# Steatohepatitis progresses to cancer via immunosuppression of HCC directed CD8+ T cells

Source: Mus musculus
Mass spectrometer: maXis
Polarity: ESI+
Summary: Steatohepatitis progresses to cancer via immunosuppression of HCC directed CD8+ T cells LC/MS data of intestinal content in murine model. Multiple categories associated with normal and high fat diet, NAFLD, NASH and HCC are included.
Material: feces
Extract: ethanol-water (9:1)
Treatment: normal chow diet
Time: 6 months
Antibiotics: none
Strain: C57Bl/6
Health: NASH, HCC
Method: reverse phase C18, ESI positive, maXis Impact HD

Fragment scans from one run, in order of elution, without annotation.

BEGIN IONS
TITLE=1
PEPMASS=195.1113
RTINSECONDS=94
86.098 10
90.951 5
96.047 6
105.068 5
131.000 4
135.043 25
140.048 4
150.969 5
155.978 4
163.120 4
166.075 4
173.991 10
178.055 5
182.116 5
183.021 5
183.042 4
191.074 8
195.110 100
END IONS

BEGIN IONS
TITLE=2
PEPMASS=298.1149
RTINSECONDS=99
84.080 44
115.071 45
126.054 50
136.062 62
140.069 40
152.060 52
155.060 46
166.075 48
175.116 52
192.033 100
195.090 50
200.093 50
251.169 89
280.111 62
283.124 66
296.081 41
296.126 61
296.157 68
END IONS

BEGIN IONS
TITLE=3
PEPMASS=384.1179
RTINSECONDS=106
120.084 28
130.083 20
162.074 50
166.062 23
175.118 24
188.058 30
215.139 21
252.074 100
293.141 30
314.215 22
346.117 22
349.140 43
367.150 25
377.204 36
379.187 23
381.677 20
382.161 69
384.124 64
END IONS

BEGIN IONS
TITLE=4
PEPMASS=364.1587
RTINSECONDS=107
86.096 30
130.088 17
146.060 14
149.064 16
158.082 29
163.082 16
173.091 14
188.071 21
228.122 15
230.082 13
246.132 21
298.150 17
330.172 15
344.143 31
349.141 16
362.166 40
362.195 28
364.154 100
END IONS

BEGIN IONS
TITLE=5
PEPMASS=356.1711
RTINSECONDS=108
116.071 8
121.064 22
147.062 9
158.081 8
176.093 11
209.080 7
218.107 7
224.088 18
225.102 6
227.133 7
236.115 34
237.117 8
266.155 6
269.039 8
354.136 19
354.165 19
354.217 8
356.174 100
END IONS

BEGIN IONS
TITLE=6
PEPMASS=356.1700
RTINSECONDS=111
86.097 5
116.069 3
121.066 10
124.957 3
126.052 3
156.075 3
176.094 4
179.119 3
218.104 5
221.056 5
236.113 26
263.235 4
269.158 3
337.071 3
337.145 3
354.124 6
354.175 5
356.170 100
END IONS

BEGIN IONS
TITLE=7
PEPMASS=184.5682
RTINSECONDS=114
87.027 26
106.067 23
114.039 16
115.021 28
132.082 27
133.031 10
134.066 10
136.058 16
146.062 14
147.092 19
153.053 35
159.063 11
160.043 100
164.073 10
166.058 20
175.088 40
176.054 22
176.092 10
END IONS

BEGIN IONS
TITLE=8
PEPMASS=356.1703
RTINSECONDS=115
95.085 3
116.068 3
121.064 18
136.074 3
146.050 3
152.067 2
176.093 19
200.094 4
218.105 6
230.126 2
236.112 31
237.117 3
263.234 3
295.163 3
338.158 3
354.181 7
354.199 7
356.169 100
END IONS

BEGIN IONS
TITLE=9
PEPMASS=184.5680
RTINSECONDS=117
75.025 27
87.027 23
123.044 27
130.068 32
132.082 39
136.058 24
137.062 22
138.062 22
145.062 22
146.062 33
153.051 33
159.966 23
160.043 100
162.038 22
165.052 24
166.056 24
175.090 53
177.055 21
END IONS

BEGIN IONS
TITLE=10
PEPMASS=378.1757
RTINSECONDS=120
110.065 9
116.072 15
132.103 10
140.071 10
156.087 11
158.083 14
176.090 11
198.105 10
216.110 10
217.072 8
257.113 9
260.148 26
276.107 11
301.145 9
361.115 9
376.145 13
376.221 9
378.177 100
END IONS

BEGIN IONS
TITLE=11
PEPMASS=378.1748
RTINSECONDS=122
84.046 9
107.046 8
158.081 15
193.107 8
218.100 10
234.115 11
260.152 28
261.081 10
276.109 30
278.111 12
279.131 8
286.097 11
305.176 8
356.208 8
360.100 8
376.143 22
376.173 16
378.172 100
END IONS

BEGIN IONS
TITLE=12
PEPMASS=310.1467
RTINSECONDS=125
116.070 6
120.083 9
146.028 30
201.086 5
203.078 5
206.128 5
216.084 5
258.118 6
259.128 5
264.175 13
273.072 7
279.086 5
292.083 7
292.113 7
303.836 6
308.124 9
308.157 13
310.148 100
END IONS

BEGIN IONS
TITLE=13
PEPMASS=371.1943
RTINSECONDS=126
84.079 45
116.070 100
148.060 100
162.057 48
173.090 44
175.121 75
185.093 73
195.074 66
212.129 81
225.119 66
256.129 61
280.110 48
325.190 53
326.215 46
354.158 55
356.163 46
369.170 51
369.192 72
END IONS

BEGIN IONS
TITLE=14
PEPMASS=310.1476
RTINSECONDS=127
84.080 15
94.074 6
113.091 6
116.071 8
126.068 7
132.083 6
146.027 8
156.076 6
161.105 7
163.093 7
166.056 7
208.067 7
221.044 8
263.107 6
277.070 9
308.170 8
308.220 10
310.150 100
END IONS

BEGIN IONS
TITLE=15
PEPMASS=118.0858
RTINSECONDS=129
106.021 11
118.087 100
END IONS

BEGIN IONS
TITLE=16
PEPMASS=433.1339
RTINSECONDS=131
84.082 16
103.041 9
114.069 11
126.884 6
127.039 100
128.044 10
191.084 16
202.050 6
223.076 7
271.085 11
299.100 8
337.151 8
387.704 7
396.185 7
416.183 6
431.176 12
431.252 8
433.135 28
END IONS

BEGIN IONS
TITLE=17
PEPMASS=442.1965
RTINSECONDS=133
119.071 15
120.081 13
129.068 11
234.095 10
245.058 10
252.106 13
254.120 15
269.130 34
270.114 14
298.116 20
299.111 11
315.134 100
316.137 21
369.185 16
414.208 23
425.165 11
440.169 14
442.194 51
END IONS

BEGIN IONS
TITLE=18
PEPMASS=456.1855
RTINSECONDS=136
121.065 7
122.069 1
140.070 1
158.081 6
159.082 1
171.116 1
218.103 11
236.115 2
276.105 4
277.116 1
336.129 12
337.135 2
338.159 8
356.168 2
423.159 1
454.183 2
454.235 1
456.185 100
END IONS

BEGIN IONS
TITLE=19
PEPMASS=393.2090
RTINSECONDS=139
86.096 6
129.101 6
148.054 4
149.027 4
152.063 4
161.067 5
193.091 5
195.080 4
216.082 6
220.011 4
232.077 5
254.135 4
294.032 5
301.111 6
374.149 5
391.144 7
391.213 5
393.208 100
END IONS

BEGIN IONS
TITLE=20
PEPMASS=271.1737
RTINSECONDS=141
107.049 20
112.110 5
129.139 10
137.060 15
150.069 15
155.118 13
156.118 4
163.076 5
165.090 21
179.071 9
189.132 21
191.071 100
192.077 6
202.134 5
229.203 21
230.206 8
266.034 5
271.174 19
END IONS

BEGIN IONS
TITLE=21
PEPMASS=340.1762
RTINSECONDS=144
105.071 11
116.069 10
122.059 11
129.104 9
158.085 9
176.096 11
199.082 9
232.101 8
234.158 9
244.090 10
256.139 8
265.146 10
309.150 8
323.140 7
324.192 11
338.159 9
338.205 9
340.176 100
END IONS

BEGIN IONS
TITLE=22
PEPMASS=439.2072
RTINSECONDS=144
116.067 14
130.085 11
132.102 11
140.069 21
148.073 14
160.104 10
168.085 12
227.149 13
258.104 20
276.107 15
296.118 11
340.089 12
366.178 11
388.167 12
394.151 11
437.155 32
437.237 100
439.208 86
END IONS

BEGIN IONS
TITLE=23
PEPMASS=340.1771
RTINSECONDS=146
110.074 11
111.046 12
116.071 13
123.060 12
166.086 10
167.082 13
175.113 14
179.086 11
197.097 12
225.120 10
230.034 13
234.151 18
266.038 11
276.084 13
276.118 11
322.151 12
338.198 17
340.176 100
END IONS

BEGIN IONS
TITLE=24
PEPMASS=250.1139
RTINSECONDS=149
93.075 19
120.045 19
120.081 95
130.064 17
139.081 25
146.060 40
149.128 27
156.080 19
164.081 19
188.834 21
206.081 100
215.108 21
219.083 20
233.096 20
243.161 21
243.922 27
248.083 28
250.110 54
END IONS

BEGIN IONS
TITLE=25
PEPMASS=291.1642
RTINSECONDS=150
123.079 5
131.129 20
133.017 5
136.061 6
147.044 7
157.116 7
161.032 4
163.875 4
189.050 5
189.097 6
198.096 5
221.188 6
247.077 8
275.061 5
278.059 7
289.157 5
289.177 5
291.164 100
END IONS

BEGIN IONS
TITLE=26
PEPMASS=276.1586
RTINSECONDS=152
86.096 10
97.053 5
99.043 5
116.072 10
130.061 6
137.065 5
140.054 6
147.122 7
157.110 13
189.070 5
199.031 6
216.813 6
234.162 5
247.125 6
257.154 7
263.073 7
265.087 12
276.158 100
END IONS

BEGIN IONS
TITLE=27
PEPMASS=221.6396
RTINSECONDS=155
100.076 3
107.049 100
108.053 5
112.109 3
121.064 7
137.065 2
149.062 8
206.118 58
207.122 13
213.122 3
END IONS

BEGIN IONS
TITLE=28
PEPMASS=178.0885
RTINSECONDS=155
76.020 41
88.038 44
122.031 91
128.063 40
128.940 26
131.002 38
133.065 35
133.087 35
145.030 100
145.082 32
149.015 28
163.102 93
164.052 54
167.053 44
END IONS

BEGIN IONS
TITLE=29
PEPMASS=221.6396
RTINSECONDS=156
100.077 3
107.049 100
108.051 6
121.065 6
122.066 3
149.058 6
171.161 2
206.069 2
206.119 40
207.118 3
END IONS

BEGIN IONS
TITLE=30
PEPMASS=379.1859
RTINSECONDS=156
115.056 6
130.066 8
136.057 6
144.080 84
145.083 9
158.082 5
176.092 6
201.042 5
218.106 11
236.112 100
237.114 9
298.086 5
333.107 5
334.110 7
355.202 5
369.170 5
377.189 5
379.185 93
END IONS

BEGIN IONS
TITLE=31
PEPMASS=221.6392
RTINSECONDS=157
107.049 100
108.054 5
116.992 2
117.965 2
122.068 2
129.138 2
146.168 2
149.060 6
166.984 2
185.102 2
203.119 2
205.082 2
206.117 51
207.123 7
213.124 2
217.074 2
END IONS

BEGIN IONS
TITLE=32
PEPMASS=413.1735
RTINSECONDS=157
85.065 10
136.061 8
159.109 9
174.092 20
190.125 9
204.099 18
204.139 30
232.133 27
236.125 25
250.114 9
250.144 100
251.146 37
253.154 10
280.141 8
411.158 9
411.216 16
411.290 10
411.324 9
END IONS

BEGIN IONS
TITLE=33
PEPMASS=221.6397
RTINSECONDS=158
86.096 4
107.048 100
108.050 6
111.118 3
121.068 5
128.070 3
148.113 3
149.057 2
150.061 3
169.051 3
175.082 3
176.080 3
178.121 3
183.092 3
188.127 3
205.195 3
206.119 35
207.123 8
END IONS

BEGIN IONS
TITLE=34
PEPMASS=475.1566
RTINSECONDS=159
137.060 12
149.060 7
179.070 7
205.135 6
206.116 29
207.121 11
235.145 5
236.129 24
237.126 6
249.074 66
250.077 6
251.127 7
306.217 5
324.226 5
439.189 7
455.254 11
472.281 100
473.283 58
END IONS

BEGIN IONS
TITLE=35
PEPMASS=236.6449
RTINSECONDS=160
79.048 8
107.048 43
108.056 6
125.069 8
128.109 5
129.023 6
137.059 100
138.059 15
147.083 7
163.073 7
163.111 6
175.096 6
179.059 9
180.077 6
197.022 6
206.117 15
234.259 11
235.144 5
END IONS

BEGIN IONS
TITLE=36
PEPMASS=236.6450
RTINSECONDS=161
90.111 10
107.048 56
108.058 14
117.070 10
118.067 12
123.043 9
137.060 100
138.063 25
148.116 15
167.028 11
179.069 21
206.120 12
214.103 15
216.041 11
219.029 10
221.122 11
221.180 14
235.060 16
END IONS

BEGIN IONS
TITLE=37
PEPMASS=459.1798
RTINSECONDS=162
107.048 28
150.062 11
151.085 11
213.027 12
229.112 14
240.072 18
241.053 34
254.104 14
255.137 12
285.075 12
329.118 100
384.745 10
423.091 11
441.164 27
446.142 13
456.205 10
457.162 14
457.265 17
END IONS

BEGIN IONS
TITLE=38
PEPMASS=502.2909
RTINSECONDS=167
137.064 10
150.097 8
162.003 5
213.125 6
236.128 54
237.131 9
253.159 8
306.216 5
307.199 11
323.091 5
324.229 9
328.100 6
354.207 6
369.106 5
499.307 5
500.209 8
500.286 18
502.291 100
END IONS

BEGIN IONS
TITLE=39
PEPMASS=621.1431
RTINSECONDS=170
151.039 13
181.051 33
182.052 10
182.087 10
203.069 9
219.067 15
256.024 11
270.097 13
395.066 14
441.098 18
448.714 10
491.800 9
501.256 11
552.569 10
616.266 13
619.264 13
619.309 14
621.141 100
END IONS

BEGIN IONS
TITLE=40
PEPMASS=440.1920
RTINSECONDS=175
105.069 10
146.068 5
146.157 5
147.048 10
158.083 11
161.059 5
176.092 7
201.056 5
276.111 12
292.137 6
292.203 10
297.125 5
322.169 20
383.249 5
438.204 7
438.240 21
438.661 7
440.193 100
END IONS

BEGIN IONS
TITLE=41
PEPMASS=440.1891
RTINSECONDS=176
84.079 10
86.098 11
105.071 18
147.046 23
158.083 9
161.037 10
236.064 13
274.195 14
276.109 23
292.201 18
294.165 10
296.129 9
322.166 22
382.201 12
437.677 12
438.204 13
438.240 21
440.193 100
END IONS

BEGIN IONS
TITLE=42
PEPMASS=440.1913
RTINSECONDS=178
86.096 24
110.070 15
128.071 17
139.968 22
145.048 15
158.079 15
183.134 15
228.126 19
229.160 24
235.943 15
307.809 17
356.693 16
409.100 15
418.868 19
420.205 17
438.165 17
438.243 72
440.189 100
END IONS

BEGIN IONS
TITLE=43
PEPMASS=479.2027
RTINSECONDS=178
86.094 17
122.063 19
132.066 11
144.081 42
182.086 17
199.113 17
218.102 14
223.092 12
276.109 22
318.109 16
336.130 100
417.030 13
451.264 13
459.206 20
461.275 14
463.193 11
477.198 13
477.234 21
END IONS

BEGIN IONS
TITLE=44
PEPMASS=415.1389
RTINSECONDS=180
75.108 16
98.997 20
119.091 21
162.101 18
181.049 22
194.071 31
196.063 18
217.047 24
237.064 22
270.097 17
283.095 26
351.165 20
396.214 37
397.257 18
412.682 17
413.170 19
413.248 37
415.140 100
END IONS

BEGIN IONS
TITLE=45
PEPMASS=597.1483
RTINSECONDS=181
120.082 11
147.046 17
158.084 9
167.069 9
175.038 17
176.090 8
180.106 7
181.017 9
181.052 66
182.054 7
207.066 100
209.081 13
341.194 7
399.160 7
534.446 9
588.714 8
594.315 28
595.323 12
END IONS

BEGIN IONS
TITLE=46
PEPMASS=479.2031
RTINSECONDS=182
143.075 3
144.081 28
187.147 3
188.151 3
218.103 11
263.139 4
327.082 3
336.128 29
337.135 3
357.098 3
362.204 5
381.099 3
441.121 3
459.134 3
460.135 4
477.138 3
477.264 4
479.204 100
END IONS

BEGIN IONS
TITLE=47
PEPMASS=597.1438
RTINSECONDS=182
119.048 6
138.063 8
153.056 10
167.070 12
175.041 33
181.051 100
182.051 6
207.068 93
208.065 9
209.076 16
217.126 6
287.049 6
533.082 8
551.201 6
577.223 6
594.324 8
595.289 9
595.321 8
END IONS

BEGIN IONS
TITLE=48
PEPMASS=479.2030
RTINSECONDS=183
144.082 40
145.085 4
187.147 4
215.144 3
218.104 19
263.140 6
276.110 5
327.093 3
336.129 40
337.136 5
357.092 3
362.213 3
411.108 4
459.128 6
476.192 3
477.144 5
477.269 3
479.203 100
END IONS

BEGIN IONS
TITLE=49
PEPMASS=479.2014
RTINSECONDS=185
130.051 13
144.081 79
175.094 9
187.142 11
200.086 12
215.143 18
218.102 22
233.178 9
263.092 10
276.113 26
336.128 60
337.133 18
357.102 14
380.183 11
381.105 9
420.290 9
476.226 17
479.203 100
END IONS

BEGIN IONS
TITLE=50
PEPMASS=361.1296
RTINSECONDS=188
163.085 20
193.066 29
207.079 17
221.057 29
239.073 69
240.077 36
242.106 17
270.105 21
271.091 80
295.101 21
313.116 100
314.115 24
315.107 17
326.652 18
331.119 80
332.125 31
342.107 21
345.980 20
END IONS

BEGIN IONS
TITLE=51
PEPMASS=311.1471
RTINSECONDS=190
96.086 6
110.069 6
111.114 11
123.081 5
136.105 6
143.081 9
144.055 6
169.105 5
181.049 5
205.204 5
235.112 5
257.122 5
266.064 6
273.150 6
291.194 6
309.139 10
309.171 8
311.147 100
END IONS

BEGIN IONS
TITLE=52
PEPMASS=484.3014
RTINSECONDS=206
110.071 7
148.094 6
160.079 6
169.080 5
172.102 5
175.107 5
204.085 8
243.141 6
264.084 6
282.079 5
375.127 5
432.190 5
438.290 7
439.298 7
467.156 6
482.197 6
482.280 12
484.304 100
END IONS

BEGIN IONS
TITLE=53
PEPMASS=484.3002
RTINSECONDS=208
122.886 4
145.072 4
146.063 4
156.074 5
159.029 4
174.036 5
215.106 4
235.105 5
267.111 4
267.148 4
299.142 4
350.100 4
438.285 9
439.296 7
470.082 4
472.692 5
482.284 15
484.300 100
END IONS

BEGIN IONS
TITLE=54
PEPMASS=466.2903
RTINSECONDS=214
81.068 9
150.058 9
156.076 8
199.075 6
223.101 5
233.161 6
301.123 6
322.155 7
325.196 6
380.194 9
394.180 6
416.423 6
420.290 6
421.309 6
423.880 6
464.178 10
464.270 6
466.293 100
END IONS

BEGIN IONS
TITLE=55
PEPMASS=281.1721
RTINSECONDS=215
93.068 8
110.075 12
111.043 7
120.080 8
137.130 6
151.133 8
160.126 12
169.120 8
177.126 7
181.068 8
199.125 6
205.136 6
219.069 7
247.127 11
256.828 10
259.891 6
269.100 6
281.172 100
END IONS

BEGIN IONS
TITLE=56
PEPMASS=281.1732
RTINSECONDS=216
83.084 7
105.000 8
111.073 9
122.028 8
124.056 8
151.102 6
152.045 7
156.891 7
164.988 7
182.054 6
198.181 12
200.110 7
213.105 8
226.099 9
236.011 6
240.180 11
260.188 9
281.172 100
END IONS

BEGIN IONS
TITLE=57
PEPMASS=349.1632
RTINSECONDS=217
135.115 7
137.132 5
139.111 7
141.077 6
163.115 6
181.127 6
203.077 6
212.108 7
233.144 7
247.065 6
247.208 6
266.914 8
296.228 6
299.163 6
302.209 6
307.169 6
347.198 8
349.165 100
END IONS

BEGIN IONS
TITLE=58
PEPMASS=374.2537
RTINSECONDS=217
97.065 12
121.103 11
135.118 25
138.025 11
145.053 12
168.104 10
219.168 12
222.073 10
282.088 12
313.116 22
321.256 11
325.153 13
336.192 11
337.113 12
339.198 11
355.122 28
372.236 40
374.252 100
END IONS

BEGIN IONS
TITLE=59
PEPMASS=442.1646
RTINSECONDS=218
86.098 13
114.068 13
132.082 14
148.114 100
174.086 13
177.054 12
181.093 15
206.190 13
217.134 20
235.141 62
308.310 13
339.224 17
341.222 16
409.774 16
420.905 20
432.688 13
440.188 16
440.275 28
END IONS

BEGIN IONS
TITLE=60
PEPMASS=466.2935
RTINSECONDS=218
110.070 20
150.056 18
156.076 52
157.078 12
166.074 10
286.181 10
306.191 10
308.140 10
369.129 10
402.238 10
420.285 14
425.885 10
451.526 10
454.737 20
464.145 23
464.242 10
464.290 14
466.291 100
END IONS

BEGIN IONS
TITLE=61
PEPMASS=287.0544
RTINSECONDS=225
117.034 7
120.066 13
146.116 7
149.029 17
175.076 7
184.077 8
202.110 8
205.055 7
215.112 12
223.811 7
232.107 10
241.056 10
245.156 11
263.112 8
270.051 13
275.253 8
276.141 11
287.055 100
END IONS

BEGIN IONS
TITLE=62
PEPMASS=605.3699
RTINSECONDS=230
115.088 12
143.116 25
154.091 10
171.113 15
206.119 9
226.116 11
243.111 20
311.086 12
323.137 13
405.709 11
462.804 10
520.320 100
520.818 69
521.321 24
601.412 15
602.348 11
602.665 11
605.367 57
END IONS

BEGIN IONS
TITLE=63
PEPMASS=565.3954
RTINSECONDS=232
155.081 6
158.094 7
175.122 12
207.067 3
315.069 3
421.947 3
483.197 3
491.552 4
500.679 4
512.332 3
531.374 4
547.395 3
557.252 3
562.219 4
562.506 3
563.307 6
563.820 3
565.393 100
END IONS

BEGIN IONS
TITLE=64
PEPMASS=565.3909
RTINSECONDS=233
120.084 5
299.122 5
302.042 6
319.070 5
329.096 5
419.058 5
428.086 6
437.174 5
451.774 5
478.312 5
529.402 6
539.198 5
543.144 5
549.248 5
551.252 5
559.312 5
563.357 6
565.395 100
END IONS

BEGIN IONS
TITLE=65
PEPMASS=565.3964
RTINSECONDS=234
116.072 12
140.066 9
157.136 8
166.101 10
175.118 12
216.130 8
302.109 7
313.067 9
379.721 8
407.239 8
410.133 8
431.300 8
433.222 11
436.178 8
526.246 9
531.626 8
563.358 14
565.397 100
END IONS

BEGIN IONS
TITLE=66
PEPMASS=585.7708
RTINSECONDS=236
129.055 6
167.068 11
185.009 6
279.038 8
335.021 9
383.065 6
452.290 7
468.736 8
481.089 23
483.767 6
555.342 7
565.266 12
565.755 8
566.270 6
574.265 100
574.764 62
575.268 21
582.319 9
END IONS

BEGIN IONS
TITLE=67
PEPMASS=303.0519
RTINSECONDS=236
98.975 14
129.074 12
137.023 11
137.059 13
143.087 14
147.029 12
149.139 12
158.124 12
169.092 12
217.118 14
235.164 12
254.120 12
256.026 15
256.123 21
257.135 12
284.090 12
291.105 12
303.050 100
END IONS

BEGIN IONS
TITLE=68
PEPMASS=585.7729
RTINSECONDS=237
116.074 7
166.002 7
177.009 8
190.033 8
219.017 11
279.040 17
404.260 8
481.074 10
527.819 8
565.258 7
568.201 8
572.204 9
574.268 100
574.767 78
575.261 13
575.768 15
583.268 12
585.775 10
END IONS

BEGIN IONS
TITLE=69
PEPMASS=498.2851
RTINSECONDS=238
133.100 14
145.051 10
152.061 10
184.073 100
209.065 10
215.107 11
253.107 15
255.213 12
260.056 12
291.066 10
297.230 10
307.132 12
462.270 26
477.656 10
480.276 51
481.273 25
487.192 11
496.299 42
END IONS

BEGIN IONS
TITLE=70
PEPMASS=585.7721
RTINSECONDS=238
152.989 10
219.019 9
221.149 9
279.042 11
313.122 11
336.008 9
365.087 12
421.276 10
481.085 16
528.279 9
548.173 10
555.241 10
565.272 9
574.262 100
574.764 38
575.263 20
575.767 9
576.275 15
END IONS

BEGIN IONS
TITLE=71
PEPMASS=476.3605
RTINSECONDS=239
83.085 8
119.087 8
153.072 5
175.112 7
187.131 5
195.134 5
216.183 5
218.793 5
224.153 6
336.181 5
337.202 5
396.221 6
442.706 6
456.224 6
458.791 5
473.275 5
474.293 5
476.356 100
END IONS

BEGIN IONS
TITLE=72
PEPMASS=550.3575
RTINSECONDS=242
146.057 2
159.084 3
160.041 2
162.092 2
176.092 15
222.151 2
253.007 3
262.231 2
303.078 2
311.063 2
407.142 2
439.239 3
481.252 3
514.345 5
527.259 4
532.349 8
536.241 3
550.359 100
END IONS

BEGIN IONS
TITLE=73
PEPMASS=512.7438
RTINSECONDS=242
81.068 4
126.022 9
219.021 6
231.017 4
261.026 8
279.037 12
335.027 26
377.045 5
414.073 5
437.714 5
462.267 5
480.276 8
492.231 12
496.280 5
501.235 100
501.737 40
502.244 6
502.723 5
END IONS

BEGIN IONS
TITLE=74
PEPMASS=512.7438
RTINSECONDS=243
91.038 4
126.020 4
201.163 4
219.017 4
261.028 9
279.039 15
335.028 25
337.255 5
353.042 6
413.061 4
480.273 7
492.232 8
492.720 5
501.238 100
501.740 43
502.240 7
502.734 4
512.744 4
END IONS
